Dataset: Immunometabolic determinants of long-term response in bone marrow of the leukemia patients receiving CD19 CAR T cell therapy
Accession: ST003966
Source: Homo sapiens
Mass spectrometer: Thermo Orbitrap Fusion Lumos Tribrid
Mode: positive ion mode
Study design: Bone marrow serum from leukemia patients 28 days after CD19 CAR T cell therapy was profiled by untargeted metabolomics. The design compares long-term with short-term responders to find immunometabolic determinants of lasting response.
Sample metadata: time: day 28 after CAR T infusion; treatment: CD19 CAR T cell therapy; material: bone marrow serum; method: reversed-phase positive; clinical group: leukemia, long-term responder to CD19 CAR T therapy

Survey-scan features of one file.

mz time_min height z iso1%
172.9771 13.47 4.5e6 - -
139.9633 13.48 9.4e5 - -
138.9953 13.49 1.7e6 - -
131.9742 13.50 1.3e6 - -
304.8918 13.50 1.2e6 - -
114.9670 13.50 7.9e5 - -
159.9691 13.51 1.6e6 - -
147.9705 13.51 1.6e6 - -
287.8891 13.51 1.4e6 - -
100.5099 13.52 3.6e6 - -
111.9844 13.52 3.0e6 - -
276.8967 13.52 1.1e6 - -
137.9874 13.54 6.4e6 1 4
130.9664 13.54 2.8e6 - -
111.9684 13.54 2.4e6 - -
152.9949 13.54 1.0e6 - -
299.9129 13.54 1.3e6 - -
167.9818 13.56 7.1e5 - -
158.0029 13.56 2.7e6 - -
149.9561 13.56 1.3e6 - -
114.9715 13.56 1.3e6 - -
139.9822 13.56 1.1e6 - -
184.9610 13.58 7.8e5 - -
127.9668 13.60 8.1e5 - -
126.9719 13.62 2.4e6 - -
204.9668 13.63 7.5e5 - -
282.9105 13.68 6.3e6 1 13
254.9155 13.68 9.1e5 1 12
241.8839 13.69 4.6e6 - -
139.9822 13.71 2.5e6 - -
280.9155 13.71 7.5e5 - -
143.0396 13.74 1.3e6 - -
259.8945 13.74 8.0e5 - -
148.9770 13.75 7.4e5 - -
172.9564 13.78 1.8e6 - -
126.9719 13.79 1.8e6 - -
114.9714 13.80 1.3e6 - -
266.9381 13.82 9.4e5 - -
353.8330 13.83 2.4e6 - -
253.9078 13.83 1.2e6 1 15
354.8409 13.83 1.0e6 1 27
256.8917 13.83 9.2e5 - -
225.9117 13.83 7.6e5 - -
286.8817 13.84 1.5e6 1 13
285.9091 13.84 7.3e5 - -
429.7341 13.84 7.2e5 1 30
114.9714 13.86 1.3e6 - -
331.8851 13.86 7.3e5 - -
148.9770 13.88 9.0e5 - -
111.0202 13.89 2.1e6 - -
110.0200 13.90 1.6e6 - -
115.9640 13.91 1.3e6 - -
159.9647 13.91 1.2e6 - -
176.9720 13.92 2.0e6 - -
114.9714 13.92 1.5e6 - -
116.9619 13.92 6.9e5 - -
199.9879 13.93 3.1e6 - -
200.9721 13.93 1.3e6 - -
111.9844 13.93 2.8e6 - -
156.9661 13.93 2.7e6 - -
236.9388 13.93 2.3e6 - -
111.9683 13.93 1.1e6 - -
303.8841 13.94 1.6e6 - -
112.0179 13.95 8.0e5 - -
275.8888 13.95 6.8e5 - -
171.9930 13.96 3.6e6 1 4
110.0200 13.96 1.4e6 - -
111.9683 13.98 9.4e5 - -
130.9664 14.02 4.9e6 - -
164.9940 14.02 1.5e6 - -
148.9770 14.02 1.1e6 - -
130.0079 14.02 1.1e6 - -
138.9860 14.02 9.5e5 - -
159.9617 14.02 8.4e5 - -
125.9862 14.03 1.5e6 1 5
114.9714 14.07 1.6e6 - -
111.0202 14.07 1.4e6 - -
161.0027 14.07 6.8e5 - -
189.9969 14.08 6.8e5 - -
162.9981 14.10 6.6e6 - -
125.9862 14.10 1.7e6 - -
148.9770 14.11 1.0e6 - -
140.9820 14.14 1.0e6 - -
188.9978 14.16 7.3e5 - -
139.9876 14.17 1.4e6 1 6
130.0079 14.18 1.1e6 - -
140.9820 14.19 1.1e6 - -
111.9844 14.21 1.8e6 - -
148.9770 14.21 9.3e5 - -
126.9719 14.22 1.1e6 - -
115.9640 14.22 9.3e5 - -
162.9981 14.26 6.2e6 - -
125.9862 14.26 1.7e6 - -
153.9979 14.26 1.5e6 - -
158.0029 14.34 2.5e6 - -
130.0079 14.34 1.1e6 - -
138.9860 14.35 1.6e6 - -
271.8731 14.36 7.1e5 - -
149.9665 14.41 1.2e6 - -
125.9862 14.42 1.6e6 - -
